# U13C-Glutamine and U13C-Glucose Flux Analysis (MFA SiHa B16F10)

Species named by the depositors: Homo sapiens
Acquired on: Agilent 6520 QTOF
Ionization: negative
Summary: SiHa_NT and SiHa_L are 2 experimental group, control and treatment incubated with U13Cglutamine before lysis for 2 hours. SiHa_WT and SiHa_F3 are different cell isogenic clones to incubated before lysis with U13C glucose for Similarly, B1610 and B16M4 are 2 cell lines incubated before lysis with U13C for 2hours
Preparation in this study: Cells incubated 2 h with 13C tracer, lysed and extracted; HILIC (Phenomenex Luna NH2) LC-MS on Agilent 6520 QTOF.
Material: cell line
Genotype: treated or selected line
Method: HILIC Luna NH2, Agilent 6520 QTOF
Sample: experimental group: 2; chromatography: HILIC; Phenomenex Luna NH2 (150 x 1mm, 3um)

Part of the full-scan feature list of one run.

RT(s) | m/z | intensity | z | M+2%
1492 | 709.778 | 1.0e3 | - | -
1492 | 255.233 | 1.0e3 | - | -
1493 | 345.013 | 1.5e3 | - | -
1494 | 150.935 | 1.2e3 | - | -
1494 | 157.945 | 1.1e3 | - | -
1495 | 374.854 | 2.5e3 | - | -
1495 | 779.775 | 1.0e3 | - | -
1496 | 514.946 | 1.2e3 | - | -
1497 | 296.881 | 1.6e3 | - | -
1497 | 134.973 | 1.1e3 | - | -
1497 | 631.794 | 1.0e3 | - | -
1498 | 358.881 | 2.0e3 | - | -
1498 | 733.771 | 1.5e3 | - | -
1498 | 654.757 | 1.4e3 | - | -
1498 | 422.866 | 1.3e3 | - | -
1499 | 175.957 | 1.7e3 | - | -
1499 | 208.935 | 1.1e3 | - | -
1500 | 438.883 | 1.5e3 | - | -
1500 | 150.940 | 1.0e3 | - | -
1502 | 674.792 | 1.5e3 | - | -
1502 | 593.778 | 1.5e3 | - | -
1502 | 355.857 | 1.4e3 | - | -
1502 | 787.759 | 1.3e3 | - | -
1502 | 196.993 | 1.3e3 | - | -
1504 | 736.768 | 1.6e3 | - | -
1504 | 556.810 | 1.2e3 | - | -
1505 | 698.767 | 1.5e3 | - | -
1505 | 198.953 | 1.4e3 | - | -
1505 | 659.789 | 1.3e3 | - | -
1505 | 434.838 | 1.2e3 | - | -
1505 | 356.849 | 1.0e3 | - | -
1505 | 433.833 | 9.8e2 | - | -
1505 | 916.721 | 9.8e2 | - | -
1507 | 434.969 | 1.4e3 | - | -
1507 | 438.875 | 1.2e3 | - | -
1508 | 350.912 | 1.5e3 | - | -
1508 | 270.931 | 1.1e3 | - | -
1508 | 805.775 | 1.1e3 | - | -
1509 | 508.812 | 1.3e3 | - | -
1510 | 235.924 | 1.3e3 | - | -
1511 | 168.964 | 2.1e3 | - | -
1511 | 408.830 | 1.6e3 | - | -
1512 | 272.887 | 1.5e3 | - | -
1513 | 942.717 | 1.5e3 | - | -
1513 | 556.806 | 1.1e3 | - | -
1514 | 358.878 | 1.9e3 | - | -
1514 | 392.853 | 1.6e3 | - | -
1514 | 562.833 | 1.3e3 | - | -
1514 | 438.881 | 1.1e3 | - | -
1514 | 361.900 | 1.0e3 | - | -
1517 | 174.058 | 2.2e3 | - | -
1517 | 538.804 | 1.6e3 | - | -
1517 | 742.758 | 1.6e3 | - | -
1517 | 422.862 | 1.4e3 | - | -
1517 | 350.915 | 1.4e3 | - | -
1517 | 256.875 | 1.1e3 | - | -
1519 | 512.791 | 1.3e3 | - | -
1519 | 197.903 | 1.1e3 | - | -
1520 | 434.838 | 1.3e3 | - | -
1521 | 196.993 | 1.3e3 | - | -
1521 | 286.913 | 1.0e3 | - | -
1521 | 98.953 | 1.0e3 | - | -
1522 | 332.883 | 2.0e3 | - | -
1522 | 264.007 | 1.4e3 | - | -
1522 | 157.944 | 1.1e3 | - | -
1522 | 382.903 | 1.1e3 | - | -
1523 | 285.049 | 2.0e3 | 1 | -
1523 | 313.900 | 1.5e3 | - | -
1524 | 314.880 | 3.1e3 | - | -
1524 | 276.926 | 1.7e3 | - | -
1524 | 285.096 | 1.4e3 | - | -
1524 | 654.755 | 1.2e3 | - | -
1525 | 192.068 | 1.3e3 | - | -
1526 | 551.811 | 2.3e3 | - | -
1527 | 254.956 | 1.4e3 | - | -
1527 | 157.947 | 1.2e3 | - | -
1527 | 308.082 | 1.2e3 | - | -
1528 | 562.826 | 1.2e3 | - | -
1529 | 177.041 | 1.3e3 | - | -
1529 | 503.836 | 1.1e3 | - | -
1530 | 193.055 | 1.4e3 | - | -
1530 | 198.954 | 1.3e3 | - | -
1530 | 631.794 | 1.1e3 | - | -
1531 | 434.831 | 1.0e3 | - | -
1532 | 613.786 | 2.3e3 | - | -
1532 | 660.786 | 1.1e3 | - | -
1533 | 120.036 | 1.1e3 | - | -
1533 | 813.749 | 1.0e3 | - | -
1534 | 296.884 | 1.5e3 | - | -
1534 | 512.794 | 1.3e3 | - | -
1534 | 216.914 | 1.1e3 | - | -
1535 | 698.758 | 1.6e3 | - | -
1535 | 235.920 | 1.3e3 | - | -
1535 | 422.860 | 1.2e3 | - | -
1535 | 382.902 | 1.2e3 | - | -
1536 | 434.972 | 1.5e3 | - | -
1537 | 537.806 | 2.8e3 | - | -
1537 | 701.798 | 1.8e3 | - | -
1537 | 717.761 | 1.4e3 | - | -
1537 | 556.806 | 1.2e3 | - | -
1538 | 408.829 | 1.3e3 | - | -
1538 | 308.079 | 1.2e3 | - | -
1538 | 582.814 | 1.2e3 | - | -
1538 | 673.783 | 1.0e3 | - | -
1539 | 521.847 | 1.7e3 | - | -
1539 | 272.937 | 9.9e2 | - | -
1540 | 803.771 | 1.2e3 | - | -
1541 | 434.837 | 1.0e3 | - | -
1542 | 215.913 | 1.0e3 | - | -
1542 | 496.828 | 9.9e2 | - | -
1543 | 313.900 | 1.5e3 | - | -
1544 | 522.843 | 1.1e3 | - | -
1544 | 408.826 | 1.0e3 | - | -
1544 | 718.760 | 1.0e3 | - | -
1545 | 443.871 | 1.5e3 | - | -
1546 | 957.970 | 1.7e3 | - | -
1547 | 516.811 | 2.7e3 | - | -
1547 | 319.888 | 2.2e3 | - | -
1547 | 208.934 | 1.1e3 | - | -
1548 | 593.778 | 1.7e3 | - | -
1549 | 276.924 | 1.7e3 | - | -
1549 | 654.763 | 1.1e3 | - | -
1550 | 438.882 | 1.2e3 | - | -
1550 | 813.743 | 1.1e3 | - | -
1550 | 334.862 | 1.1e3 | - | -
1551 | 422.862 | 1.3e3 | - | -
1551 | 308.082 | 1.2e3 | - | -
1551 | 460.830 | 1.1e3 | - | -
1551 | 150.938 | 1.0e3 | - | -
1552 | 345.013 | 1.5e3 | - | -
1553 | 196.991 | 9.9e2 | - | -
1554 | 350.911 | 1.3e3 | - | -
1554 | 330.898 | 1.1e3 | - | -
1555 | 392.851 | 1.8e3 | - | -
1555 | 276.927 | 1.8e3 | - | -
1555 | 805.767 | 1.3e3 | - | -
1555 | 270.931 | 1.0e3 | - | -
1556 | 176.934 | 2.2e3 | - | -
1556 | 673.778 | 1.0e3 | - | -
1557 | 598.820 | 1.6e3 | - | -
1557 | 690.762 | 1.4e3 | - | -
1557 | 408.823 | 1.2e3 | - | -
1558 | 778.774 | 1.5e3 | - | -
1559 | 459.830 | 2.0e3 | - | -
1559 | 285.098 | 1.4e3 | - | -
1561 | 735.770 | 1.8e3 | - | -
1562 | 640.783 | 2.8e3 | - | -
1562 | 733.768 | 1.6e3 | - | -
1562 | 255.233 | 1.1e3 | - | -
1562 | 256.875 | 1.1e3 | - | -
1563 | 313.899 | 1.1e3 | - | -
1564 | 314.881 | 2.8e3 | - | -
1565 | 628.745 | 1.4e3 | - | -
1566 | 400.862 | 2.1e3 | - | -
1566 | 1001.919 | 1.7e3 | - | -
1566 | 983.002 | 1.7e3 | - | -
1567 | 417.872 | 1.4e3 | - | -
1567 | 382.904 | 1.1e3 | - | -
1569 | 674.790 | 1.7e3 | - | -
1569 | 839.744 | 1.4e3 | - | -
1570 | 174.060 | 2.0e3 | - | -
1570 | 176.938 | 1.7e3 | - | -
1571 | 254.906 | 3.0e3 | - | -
1571 | 276.924 | 1.5e3 | - | -
1572 | 576.818 | 1.2e3 | - | -
1572 | 195.033 | 1.1e3 | - | -
1572 | 727.788 | 1.1e3 | - | -
1572 | 418.863 | 1.1e3 | - | -
1573 | 330.848 | 1.5e3 | - | -
1574 | 716.761 | 1.9e3 | - | -
1574 | 725.791 | 1.0e3 | - | -
1575 | 521.848 | 1.5e3 | - | -
1575 | 820.733 | 1.1e3 | - | -
1576 | 478.838 | 2.6e3 | - | -
1576 | 576.823 | 1.2e3 | - | -
1576 | 208.073 | 1.2e3 | - | -
1576 | 408.826 | 1.2e3 | - | -
1578 | 254.952 | 1.4e3 | - | -
1578 | 837.746 | 1.4e3 | - | -
1578 | 562.827 | 1.3e3 | - | -
1578 | 348.860 | 1.0e3 | - | -
1579 | 332.881 | 2.1e3 | - | -
1579 | 598.822 | 1.8e3 | - | -
1579 | 777.771 | 1.2e3 | - | -
1579 | 709.775 | 9.9e2 | - | -
1580 | 157.946 | 1.1e3 | - | -
1582 | 726.787 | 1.7e3 | - | -
1582 | 296.881 | 1.2e3 | - | -
1583 | 210.918 | 2.0e3 | - | -
1583 | 512.794 | 1.2e3 | - | -
1583 | 576.819 | 1.1e3 | - | -
1584 | 270.882 | 2.2e3 | - | -
1584 | 561.810 | 1.9e3 | - | -
1584 | 840.743 | 1.2e3 | - | -
1584 | 803.770 | 1.1e3 | - | -
1584 | 150.939 | 9.9e2 | - | -
1585 | 198.955 | 1.4e3 | - | -
1585 | 604.812 | 1.4e3 | - | -
1585 | 664.782 | 1.4e3 | - | -
1585 | 648.811 | 1.3e3 | - | -
